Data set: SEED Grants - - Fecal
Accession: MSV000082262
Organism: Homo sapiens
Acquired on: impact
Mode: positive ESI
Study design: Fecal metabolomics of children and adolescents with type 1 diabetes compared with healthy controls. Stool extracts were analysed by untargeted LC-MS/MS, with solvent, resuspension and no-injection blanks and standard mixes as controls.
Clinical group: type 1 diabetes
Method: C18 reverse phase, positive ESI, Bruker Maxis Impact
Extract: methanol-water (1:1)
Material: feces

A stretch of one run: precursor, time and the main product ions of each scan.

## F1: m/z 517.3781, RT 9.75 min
[158.958, 2];[231.100, 2];[233.111, 100];[234.116, 13];[235.126, 10];[515.361, 3];[517.377, 42]

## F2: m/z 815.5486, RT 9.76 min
[99.077, 1];[117.087, 1];[157.120, 1];[175.130, 1];[186.124, 1];[233.170, 1];[389.247, 1];[447.286, 2];[505.328, 1];[563.367, 1];[564.371, 1];[621.406, 1];[679.453, 1];[737.492, 1];[795.525, 1];[812.177, 1];[812.498, 1];[812.857, 1];[813.167, 1];[813.534, 1];[813.590, 1];[815.551, 100]

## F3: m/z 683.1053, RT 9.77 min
[117.091, 3];[331.205, 2];[337.100, 6];[338.105, 4];[365.129, 10];[366.134, 8];[367.139, 3];[625.396, 3];[658.759, 7];[663.430, 3];[679.443, 4];[679.535, 3];[679.672, 2];[680.412, 5];[680.454, 5];[680.502, 3];[680.585, 14];[680.664, 2];[681.167, 3];[681.415, 3];[681.464, 6];[681.503, 5];[681.588, 9];[683.103, 100]

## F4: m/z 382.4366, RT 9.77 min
[158.188, 4];[382.435, 100]

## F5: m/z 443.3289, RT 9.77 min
[179.067, 6];[287.095, 3];[315.093, 4];[333.106, 3];[389.163, 4];[441.323, 10];[443.329, 100]

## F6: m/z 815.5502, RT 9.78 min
[117.089, 1];[175.130, 1];[186.122, 1];[233.171, 1];[389.244, 1];[447.286, 1];[505.326, 1];[563.367, 1];[564.372, 1];[621.409, 1];[679.447, 1];[737.489, 1];[812.508, 1];[813.167, 1];[813.525, 1];[815.550, 100]

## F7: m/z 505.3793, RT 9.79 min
[488.424, 2];[503.366, 6];[505.380, 100]

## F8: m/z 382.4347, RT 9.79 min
[382.436, 100]

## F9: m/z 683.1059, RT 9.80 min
[164.920, 3];[337.098, 6];[338.102, 5];[365.131, 14];[366.135, 16];[367.135, 3];[389.242, 3];[447.283, 2];[625.403, 3];[659.099, 4];[663.430, 5];[679.454, 4];[679.524, 2];[679.688, 3];[680.458, 10];[680.538, 5];[680.588, 16];[680.643, 4];[680.701, 3];[680.911, 2];[680.964, 3];[681.099, 3];[681.468, 11];[681.585, 9];[683.105, 100]

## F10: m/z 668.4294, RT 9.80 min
[157.101, 2];[164.916, 2];[365.135, 3];[389.240, 2];[410.230, 2];[414.301, 2];[447.289, 2];[505.340, 2];[589.315, 2];[633.333, 2];[644.083, 3];[644.419, 5];[644.758, 2];[648.765, 2];[649.094, 2];[649.425, 2];[649.911, 2];[650.422, 2];[651.417, 2];[653.429, 2];[664.919, 3];[665.158, 2];[665.449, 6];[665.480, 6];[666.394, 2];[666.454, 4];[666.525, 3];[668.428, 100]

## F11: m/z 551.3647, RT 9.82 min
[142.936, 83];[144.932, 2];[160.946, 2];[161.130, 1];[389.245, 1];[415.312, 2];[511.280, 2];[512.290, 1];[548.348, 1];[548.421, 1];[549.258, 1];[549.326, 1];[549.398, 5];[551.364, 100]

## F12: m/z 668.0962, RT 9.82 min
[117.088, 4];[133.081, 2];[175.130, 3];[177.110, 3];[313.195, 2];[350.176, 3];[365.130, 3];[389.249, 3];[415.207, 3];[462.256, 3];[633.330, 2];[644.085, 4];[644.423, 6];[648.758, 3];[649.422, 4];[650.158, 8];[664.437, 7];[664.668, 14];[664.924, 8];[665.171, 11];[665.468, 13];[665.937, 3];[666.473, 5];[668.093, 100]

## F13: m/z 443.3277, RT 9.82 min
[179.066, 4];[315.094, 6];[389.156, 3];[441.320, 11];[443.329, 100]

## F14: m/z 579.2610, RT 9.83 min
[81.066, 2];[142.936, 30];[160.946, 2];[164.918, 100];[166.914, 3];[182.929, 3];[252.262, 2];[264.264, 7];[282.280, 2];[293.168, 3];[293.204, 3];[338.101, 2];[441.325, 2];[511.282, 3];[575.405, 2];[576.409, 17];[576.486, 4];[576.867, 3];[577.416, 12]

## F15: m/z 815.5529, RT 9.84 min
[117.089, 1];[175.130, 1];[186.121, 1];[389.245, 1];[447.285, 1];[505.329, 1];[563.369, 1];[621.410, 1];[679.451, 1];[737.490, 1];[815.552, 100]

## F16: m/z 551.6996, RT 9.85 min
[117.090, 1];[142.936, 70];[144.931, 3];[160.948, 2];[389.246, 1];[447.286, 2];[505.316, 1];[511.281, 2];[548.436, 1];[549.356, 2];[549.405, 3];[551.699, 100]

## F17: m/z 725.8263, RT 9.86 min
[117.088, 2];[157.101, 2];[175.130, 2];[313.195, 2];[389.245, 2];[409.256, 2];[438.282, 3];[447.286, 2];[467.302, 3];[496.321, 3];[496.817, 2];[505.310, 2];[563.365, 3];[679.448, 2];[707.453, 2];[708.135, 2];[722.069, 2];[722.135, 14];[722.471, 40];[722.807, 28];[723.077, 2];[723.140, 11];[723.474, 7];[723.817, 2];[723.981, 2];[724.131, 5];[724.240, 2];[725.823, 100]

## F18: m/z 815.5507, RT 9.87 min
[117.088, 1];[157.101, 1];[175.131, 1];[186.121, 1];[389.244, 1];[447.286, 1];[505.327, 1];[563.364, 1];[621.409, 1];[679.453, 1];[737.491, 1];[795.531, 1];[815.551, 100]

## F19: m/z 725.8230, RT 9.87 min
[157.102, 2];[313.198, 1];[380.241, 2];[409.261, 2];[438.285, 2];[447.284, 3];[467.798, 2];[496.322, 2];[496.826, 2];[525.348, 2];[679.458, 2];[707.478, 1];[722.134, 12];[722.387, 2];[722.471, 32];[722.681, 3];[722.806, 24];[722.895, 2];[722.953, 3];[723.140, 9];[723.219, 2];[723.471, 7];[723.709, 2];[723.801, 2];[723.968, 2];[724.121, 7];[724.228, 2];[725.824, 100]

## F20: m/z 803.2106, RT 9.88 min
[117.089, 6];[157.107, 3];[175.130, 5];[186.121, 4];[233.172, 3];[313.194, 2];[389.247, 6];[438.280, 4];[447.285, 8];[448.292, 3];[467.305, 2];[505.327, 7];[525.340, 2];[563.367, 5];[621.411, 6];[679.453, 5];[680.456, 2];[737.494, 6];[795.527, 4];[799.510, 3];[800.022, 2];[800.186, 14];[800.526, 63];[800.857, 12];[801.029, 40];[801.189, 8];[801.530, 24];[803.213, 100]

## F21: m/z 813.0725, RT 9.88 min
[115.073, 20];[117.089, 40];[157.101, 19];[157.119, 23];[175.130, 31];[186.120, 30];[215.146, 14];[233.172, 22];[331.204, 17];[389.244, 46];[447.287, 50];[505.328, 49];[506.329, 14];[563.368, 38];[564.368, 14];[621.411, 50];[622.407, 17];[679.451, 36];[680.457, 21];[737.492, 25];[795.531, 20];[809.517, 42];[809.851, 100];[810.188, 64];[810.521, 34];[810.858, 19];[811.498, 20];[811.563, 14]

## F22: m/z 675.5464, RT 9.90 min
[135.114, 5];[149.130, 5];[161.129, 5];[175.146, 4];[195.135, 4];[247.168, 5];[247.238, 5];[261.178, 4];[265.249, 6];[275.197, 5];[283.258, 8];[299.255, 3];[311.270, 5];[312.270, 3];[321.255, 4];[337.100, 7];[339.264, 13];[357.274, 100];[358.278, 28];[359.282, 3];[365.133, 16];[417.216, 6];[469.318, 4];[672.440, 4];[672.765, 6];[673.102, 8];[673.452, 17];[673.772, 3]

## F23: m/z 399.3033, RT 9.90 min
[397.206, 2];[399.302, 100]

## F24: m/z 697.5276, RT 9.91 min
[201.158, 3];[321.236, 16];[322.240, 4];[323.252, 7];[339.267, 7];[414.296, 14];[415.298, 5];[553.529, 3];[626.414, 15];[627.413, 3];[677.446, 2];[678.100, 4];[678.442, 3];[693.788, 9];[693.936, 6];[694.124, 4];[694.184, 5];[694.391, 2];[694.455, 7];[694.695, 3];[694.767, 3];[694.958, 2];[695.107, 6];[695.407, 5];[695.516, 72];[695.745, 2];[697.532, 100]

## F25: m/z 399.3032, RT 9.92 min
[397.328, 2];[399.303, 100]

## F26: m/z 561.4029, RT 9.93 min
[95.085, 1];[249.105, 1];[275.122, 3];[279.161, 1];[308.900, 1];[558.429, 1];[558.474, 2];[559.328, 1];[559.387, 7];[559.459, 3];[559.513, 2];[561.405, 100]

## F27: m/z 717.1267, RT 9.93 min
[117.090, 3];[142.936, 4];[164.918, 15];[175.133, 3];[186.121, 4];[232.904, 14];[300.889, 3];[323.267, 6];[341.279, 10];[380.238, 2];[389.240, 2];[409.258, 3];[414.297, 2];[416.311, 24];[417.314, 6];[438.283, 4];[447.289, 3];[467.306, 3];[505.331, 3];[692.786, 4];[693.122, 6];[693.456, 4];[713.473, 3];[713.996, 2];[714.496, 3];[714.558, 3];[715.468, 8];[717.129, 100]

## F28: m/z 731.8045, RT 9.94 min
[117.089, 3];[157.124, 2];[175.133, 2];[412.276, 2];[426.250, 2];[447.281, 5];[621.417, 3];[699.372, 3];[707.460, 4];[707.788, 5];[708.131, 2];[709.780, 2];[711.964, 2];[712.200, 4];[712.460, 3];[712.701, 2];[728.185, 3];[728.441, 3];[728.487, 4];[728.994, 4];[729.187, 2];[729.494, 8];[729.536, 9];[731.804, 100]

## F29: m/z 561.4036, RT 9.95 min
[158.959, 1];[249.107, 1];[275.124, 4];[282.272, 1];[558.418, 1];[558.476, 2];[559.303, 1];[559.387, 6];[559.472, 2];[561.405, 100]

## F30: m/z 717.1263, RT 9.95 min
[142.936, 5];[164.918, 13];[175.130, 3];[186.122, 3];[232.905, 19];[313.189, 2];[341.280, 3];[351.214, 2];[380.238, 2];[409.263, 3];[414.298, 4];[416.312, 11];[417.317, 4];[438.284, 3];[447.282, 5];[467.302, 2];[505.328, 2];[538.508, 7];[687.420, 3];[692.792, 5];[693.130, 5];[693.456, 5];[701.451, 3];[713.481, 3];[713.530, 3];[713.974, 3];[715.456, 13];[717.128, 100]

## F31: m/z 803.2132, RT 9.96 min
[157.119, 1];[380.241, 2];[409.263, 2];[438.281, 2];[438.787, 2];[447.286, 2];[467.304, 3];[467.810, 2];[496.324, 2];[496.824, 2];[505.335, 2];[525.348, 2];[554.369, 1];[563.367, 1];[583.387, 1];[621.413, 1];[737.497, 1];[795.536, 2];[799.527, 3];[799.849, 2];[800.011, 2];[800.183, 12];[800.525, 50];[800.858, 11];[801.031, 31];[801.187, 6];[801.531, 21];[803.213, 100]

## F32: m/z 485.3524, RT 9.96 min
[201.085, 69];[202.090, 18];[438.363, 20];[482.421, 15];[483.327, 13];[483.429, 14];[485.349, 100]

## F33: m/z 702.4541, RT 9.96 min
[117.090, 4];[142.933, 2];[164.917, 3];[226.949, 2];[264.265, 8];[265.265, 2];[365.131, 7];[389.243, 4];[403.224, 2];[415.202, 3];[417.219, 5];[418.225, 2];[678.105, 9];[678.447, 8];[678.785, 6];[699.295, 2];[699.379, 12];[699.460, 10];[699.623, 3];[699.689, 2];[699.872, 8];[700.436, 12];[700.687, 11];[700.942, 13];[702.453, 100]

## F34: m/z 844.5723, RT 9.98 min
[99.079, 1];[117.089, 1];[157.101, 1];[157.120, 1];[175.130, 1];[186.120, 1];[215.143, 1];[389.245, 1];[447.288, 1];[505.325, 1];[563.368, 1];[621.411, 1];[622.413, 1];[679.453, 1];[737.488, 1];[795.539, 1];[820.206, 1];[841.579, 4];[841.908, 7];[842.242, 4];[842.579, 3];[842.911, 1];[844.573, 100]

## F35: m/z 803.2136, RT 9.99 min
[117.089, 2];[351.223, 1];[389.248, 1];[409.261, 3];[429.275, 1];[438.286, 3];[447.286, 2];[467.304, 2];[467.805, 1];[496.325, 3];[496.825, 2];[505.338, 1];[525.344, 2];[525.844, 2];[554.370, 1];[583.378, 1];[583.886, 2];[621.411, 1];[641.428, 1];[785.846, 1];[799.518, 2];[800.191, 8];[800.528, 23];[800.859, 6];[801.031, 12];[801.192, 3];[801.533, 11];[803.213, 100]

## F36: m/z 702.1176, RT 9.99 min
[164.917, 6];[226.948, 7];[264.264, 16];[282.276, 5];[365.132, 4];[417.220, 9];[418.219, 3];[633.323, 3];[678.113, 8];[678.454, 10];[678.792, 3];[698.454, 9];[698.556, 10];[698.935, 3];[699.369, 20];[699.466, 17];[699.552, 10];[699.877, 12];[700.377, 11];[700.429, 20];[700.491, 8];[702.119, 100]

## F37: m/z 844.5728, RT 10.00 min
[99.080, 1];[117.088, 1];[157.121, 1];[175.131, 1];[186.120, 1];[215.142, 1];[389.247, 1];[447.288, 1];[505.328, 1];[563.373, 1];[621.410, 1];[679.454, 1];[737.499, 1];[795.527, 1];[841.574, 3];[841.909, 3];[842.245, 3];[842.578, 2];[842.907, 1];[844.574, 100]

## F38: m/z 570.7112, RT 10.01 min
[142.934, 1];[161.018, 1];[164.919, 5];[166.913, 1];[315.154, 10];[316.156, 2];[317.161, 1];[337.103, 1];[389.247, 1];[447.283, 1];[563.364, 1];[567.389, 1];[567.787, 1];[568.296, 1];[568.472, 1];[570.712, 100]

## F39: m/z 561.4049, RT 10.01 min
[81.030, 2];[117.089, 6];[175.130, 2];[261.142, 2];[275.121, 6];[277.141, 3];[313.204, 2];[351.222, 2];[380.246, 2];[389.247, 7];[409.261, 2];[429.275, 2];[429.325, 5];[438.283, 6];[447.291, 8];[467.309, 2];[496.325, 4];[505.327, 4];[546.461, 3];[558.419, 3];[558.481, 5];[559.297, 2];[559.396, 12];[559.474, 5];[561.406, 100]

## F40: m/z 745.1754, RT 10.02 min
[262.249, 8];[263.253, 2];[380.244, 2];[438.789, 2];[447.286, 2];[496.329, 2];[544.502, 2];[554.366, 2];[679.462, 3];[725.486, 3];[725.829, 3];[726.150, 3];[726.818, 2];[727.144, 4];[741.483, 31];[741.560, 6];[741.726, 3];[741.820, 54];[741.986, 2];[742.155, 35];[742.486, 25];[742.566, 4];[742.828, 4];[742.990, 3];[743.402, 5];[743.490, 8];[743.559, 4];[745.171, 100]

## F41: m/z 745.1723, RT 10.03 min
[262.248, 7];[380.741, 2];[438.284, 3];[447.282, 2];[496.322, 3];[525.343, 2];[679.453, 2];[687.132, 2];[697.467, 2];[724.490, 2];[725.815, 3];[726.162, 2];[726.812, 4];[727.140, 2];[741.484, 39];[741.553, 5];[741.713, 4];[741.820, 63];[741.975, 3];[742.152, 39];[742.490, 25];[742.569, 3];[742.827, 8];[742.999, 3];[743.155, 5];[743.394, 5];[743.484, 8];[745.172, 100]

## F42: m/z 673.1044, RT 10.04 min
[117.088, 2];[133.082, 2];[175.133, 3];[409.265, 2];[447.287, 2];[533.346, 2];[557.360, 2];[589.315, 3];[648.765, 8];[649.103, 7];[649.424, 3];[649.771, 4];[653.673, 7];[653.919, 3];[669.456, 6];[669.960, 3];[670.527, 17];[671.457, 15];[671.537, 10];[673.101, 100]

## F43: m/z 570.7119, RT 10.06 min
[117.090, 1];[164.917, 2];[315.151, 1];[389.248, 1];[409.261, 1];[447.285, 1];[505.328, 1];[563.365, 1];[570.712, 100]

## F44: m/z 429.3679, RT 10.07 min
[90.974, 12];[95.085, 6];[119.083, 5];[121.101, 6];[135.079, 5];[149.093, 26];[158.962, 31];[163.108, 20];[165.088, 100];[166.090, 7];[177.089, 22];[177.121, 8];[179.103, 11];[191.105, 20];[192.108, 7];[205.121, 16];[206.125, 6];[219.131, 11];[226.947, 9];[233.148, 9];[427.334, 16];[429.368, 20]

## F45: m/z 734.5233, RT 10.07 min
[164.919, 1];[175.131, 2];[380.238, 2];[389.245, 2];[409.258, 1];[438.273, 2];[447.287, 2];[454.284, 5];[467.302, 2];[476.267, 2];[496.829, 2];[505.328, 2];[525.351, 1];[659.496, 3];[712.132, 4];[712.464, 4];[712.803, 2];[713.134, 1];[730.799, 4];[730.968, 2];[731.135, 9];[731.410, 1];[731.472, 12];[731.799, 7];[732.140, 4];[732.494, 6];[732.807, 3];[734.524, 100]

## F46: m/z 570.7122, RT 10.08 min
[117.090, 1];[142.938, 1];[164.918, 3];[226.948, 1];[313.193, 1];[389.248, 1];[409.261, 1];[438.281, 1];[447.292, 1];[467.301, 1];[505.333, 1];[570.712, 100]

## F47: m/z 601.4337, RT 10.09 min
[164.919, 1];[226.946, 1];[315.153, 5];[317.168, 100];[318.173, 19];[319.176, 3];[319.220, 5];[345.199, 1];[365.130, 1];[411.360, 2];[598.392, 2];[598.449, 2];[598.639, 3];[598.884, 1];[599.425, 10];[599.452, 9];[601.437, 38]

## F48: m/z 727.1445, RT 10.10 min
[117.088, 3];[389.237, 3];[414.293, 6];[447.290, 4];[570.347, 2];[687.402, 3];[690.194, 5];[690.457, 3];[723.464, 8];[723.789, 3];[723.970, 6];[724.110, 3];[724.236, 5];[724.492, 8];[724.559, 5];[724.710, 5];[724.928, 3];[725.121, 2];[725.188, 3];[725.242, 4];[725.489, 62];[727.144, 100]

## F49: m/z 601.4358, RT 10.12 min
[315.154, 5];[317.168, 100];[318.172, 17];[319.178, 4];[319.220, 4];[321.232, 1];[325.201, 1];[365.130, 2];[411.357, 12];[412.361, 3];[473.304, 1];[598.394, 4];[598.477, 2];[598.641, 3];[598.885, 2];[599.426, 8];[599.461, 7];[599.711, 1];[601.434, 40]

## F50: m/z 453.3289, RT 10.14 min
[187.034, 100];[188.038, 11];[189.039, 1];[205.045, 4];[453.329, 14]

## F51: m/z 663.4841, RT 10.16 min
[128.030, 2];[164.919, 1];[309.274, 2];[334.228, 1];[403.249, 1];[421.261, 11];[422.270, 3];[457.326, 2];[530.448, 1];[558.440, 1];[576.454, 8];[577.455, 3];[578.463, 1];[625.413, 1];[627.432, 1];[645.474, 2];[646.423, 1];[646.482, 1];[660.418, 4];[660.502, 3];[660.666, 4];[660.922, 4];[661.170, 2];[661.465, 7];[661.890, 1];[663.484, 100]
